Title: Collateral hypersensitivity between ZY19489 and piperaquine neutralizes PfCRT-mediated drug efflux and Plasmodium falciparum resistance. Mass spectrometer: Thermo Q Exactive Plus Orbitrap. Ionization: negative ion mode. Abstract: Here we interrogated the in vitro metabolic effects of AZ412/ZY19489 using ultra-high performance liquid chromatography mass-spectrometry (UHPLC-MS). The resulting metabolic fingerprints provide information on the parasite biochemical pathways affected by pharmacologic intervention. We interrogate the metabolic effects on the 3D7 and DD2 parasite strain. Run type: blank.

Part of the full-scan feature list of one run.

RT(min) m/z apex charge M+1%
1.36 182.075 2.2e6 1 2
1.36 241.093 1.9e6 1 9
1.36 371.137 9.8e5 1 13
1.36 227.077 8.9e5 1 8
1.36 217.048 5.4e5 - -
1.41 87.045 4.1e6 - -
1.43 87.045 5.6e6 - -
1.60 87.045 5.3e6 - -
1.65 308.208 7.6e5 - -
1.66 195.087 6.7e5 1 7
1.67 163.061 7.6e5 1 7
1.67 223.082 7.0e5 1 10
1.76 87.045 5.3e6 - -
1.82 87.045 4.1e6 - -
1.88 87.045 5.1e6 - -
2.06 87.045 4.8e6 - -
2.23 87.045 3.5e6 - -
2.31 87.045 4.7e6 - -
2.41 87.045 4.6e6 - -
2.41 159.102 1.6e6 - -
2.41 181.072 5.2e5 - -
2.59 87.045 4.3e6 - -
2.70 87.045 4.7e6 - -
2.79 87.045 4.0e6 - -
2.82 87.045 4.3e6 - -
2.92 87.045 4.3e6 - -
3.00 87.045 4.4e6 - -
3.21 87.045 3.0e6 - -
3.24 87.045 4.3e6 - -
3.47 87.045 4.2e6 - -
3.59 87.045 4.4e6 - -
3.66 87.045 4.1e6 - -
3.80 87.045 3.4e6 - -
3.82 87.045 3.8e6 - -
3.90 87.045 4.0e6 - -
4.03 87.045 4.4e6 - -
4.11 87.045 3.7e6 - -
4.22 87.045 3.2e6 - -
4.27 137.041 8.9e5 - -
4.37 87.045 4.0e6 - -
4.57 87.045 3.4e6 - -
4.64 87.045 3.9e6 - -
4.74 87.045 4.0e6 - -
4.79 87.045 3.9e6 - -
4.88 87.045 3.5e6 - -
5.10 141.092 6.0e5 - -
6.09 87.045 3.2e6 - -
6.13 87.045 3.3e6 - -
6.21 87.045 3.3e6 - -
6.27 87.045 3.0e6 1 5
6.43 87.045 3.2e6 - -
6.52 141.017 8.5e5 - -
6.56 87.045 3.1e6 - -
6.67 87.045 2.9e6 - -
6.78 87.045 2.6e6 - -
6.81 141.017 1.2e6 - -
6.81 116.928 5.3e5 - -
7.00 141.017 1.4e6 - -
7.18 141.017 1.5e6 - -
7.24 87.045 1.8e6 - -
7.26 141.017 1.7e6 - -
7.37 141.017 1.9e6 - -
7.44 217.003 9.2e5 1 7
7.45 172.098 1.4e6 - -
7.46 141.017 2.0e6 - -
7.49 232.119 1.1e6 1 11
7.52 87.045 2.2e6 - -
7.55 87.045 2.6e6 - -
7.56 155.011 5.4e5 1 14
7.59 141.017 2.4e6 - -
7.60 89.024 1.6e6 - -
7.66 141.017 2.6e6 - -
7.72 87.045 2.0e6 - -
7.83 141.017 2.7e6 - -
7.85 87.045 2.0e6 - -
7.88 141.017 2.6e6 - -
7.88 87.045 1.9e6 - -
7.92 89.024 4.4e6 1 4
7.94 87.045 2.3e6 - -
7.97 141.017 2.8e6 - -
7.99 87.045 2.1e6 - -
8.00 199.038 1.4e6 1 6
8.02 141.017 3.0e6 - -
8.02 87.045 2.2e6 - -
8.06 87.045 2.2e6 - -
8.12 87.045 2.5e6 - -
8.19 153.015 7.2e5 - -
8.19 152.019 5.3e5 - -
8.21 89.024 1.5e6 - -
8.21 103.040 8.8e5 - -
8.25 87.045 2.3e6 - -
8.29 141.017 3.2e6 - -
8.30 87.045 2.5e6 - -
8.30 89.024 1.4e6 - -
8.43 141.017 3.2e6 - -
8.44 87.045 2.6e6 - -
8.55 141.017 3.0e6 - -
8.61 87.045 2.8e6 - -
8.65 141.017 3.3e6 1 4
8.78 87.045 2.8e6 - -
8.83 141.017 2.9e6 - -
8.89 141.017 3.2e6 - -
8.95 141.017 2.9e6 - -
9.02 87.045 3.2e6 - -
9.09 141.017 3.3e6 - -
9.13 87.045 2.8e6 - -
9.15 141.017 3.1e6 - -
9.21 141.017 2.8e6 - -
9.27 87.045 2.8e6 - -
9.29 87.045 3.1e6 - -
9.29 141.017 3.1e6 - -
9.36 103.040 6.9e5 - -
9.37 141.017 2.9e6 - -
9.38 87.045 3.1e6 - -
9.40 141.017 2.7e6 - -
9.43 87.045 2.9e6 - -
9.44 141.017 2.7e6 - -
9.48 89.024 7.7e5 - -
9.48 103.040 6.7e5 - -
9.49 87.045 3.0e6 - -
9.49 157.087 6.9e5 - -
9.67 155.071 5.7e5 - -
9.68 141.017 1.3e6 - -
9.68 159.103 6.3e5 - -
9.74 141.017 1.3e6 - -
9.79 141.017 1.4e6 - -
10.06 141.017 1.2e6 - -
10.14 159.103 7.5e5 - -
10.15 155.071 6.6e5 - -
10.26 218.140 5.9e5 - -
10.37 155.071 6.5e5 - -
10.38 141.017 1.4e6 - -
10.38 159.103 7.5e5 - -
10.38 214.181 6.6e5 - -
10.42 141.017 1.3e6 - -
10.44 159.103 6.6e5 - -
10.52 141.017 1.4e6 - -
10.62 141.017 1.3e6 - -
10.69 159.103 7.7e5 - -
10.69 155.071 7.0e5 - -
10.83 141.017 1.4e6 - -
10.97 141.017 1.5e6 - -
10.99 141.017 1.5e6 - -
11.05 141.017 1.5e6 - -
11.15 159.103 8.0e5 - -
11.16 141.017 1.6e6 - -
11.16 214.181 1.1e6 - -
11.29 141.017 1.6e6 - -
11.38 159.103 7.9e5 - -
11.45 159.103 8.1e5 - -
11.45 218.140 6.5e5 - -
11.52 155.071 7.4e5 - -
11.53 159.103 8.3e5 - -
11.53 218.140 6.9e5 - -
11.69 159.103 8.7e5 - -
11.78 218.140 8.5e5 - -
11.79 157.087 5.7e5 - -
11.82 172.098 5.8e5 - -
11.86 141.017 1.7e6 - -
11.94 172.098 6.7e5 - -
11.96 141.017 1.8e6 - -
12.01 159.103 8.6e5 - -
12.01 172.098 6.7e5 - -
12.04 155.071 8.3e5 - -
12.10 141.017 1.6e6 - -
12.15 172.098 7.4e5 - -
12.15 173.082 7.2e5 - -
12.17 141.017 1.7e6 - -
12.17 157.087 6.1e5 - -
12.17 219.087 5.7e5 - -
12.18 232.119 5.6e5 - -
12.20 233.103 2.3e6 1 12
12.23 172.098 7.6e5 - -
12.35 157.087 6.0e5 - -
12.41 172.098 8.8e5 - -
12.43 141.017 2.0e6 - -
12.45 217.003 1.1e6 1 7
12.60 172.098 1.1e6 - -
12.68 172.098 1.1e6 - -
12.75 172.098 1.1e6 1 10
12.77 218.140 1.1e6 - -
12.77 159.103 9.5e5 - -
12.77 155.071 8.6e5 - -
12.77 141.056 8.5e5 - -
12.95 191.093 5.3e5 - -
12.96 172.098 1.1e6 - -
13.03 191.093 1.3e6 - -
13.05 159.103 9.1e5 - -
13.09 191.093 1.9e6 - -
13.14 191.093 2.4e6 - -
13.18 141.017 1.7e6 - -
13.19 191.093 2.8e6 1 8
13.19 159.103 9.2e5 - -
13.33 141.017 1.6e6 - -
13.33 159.103 8.7e5 - -
13.33 155.071 8.2e5 - -
13.40 159.103 8.3e5 - -
13.47 218.140 8.9e5 - -
13.47 159.103 8.8e5 - -
13.47 155.071 8.3e5 - -
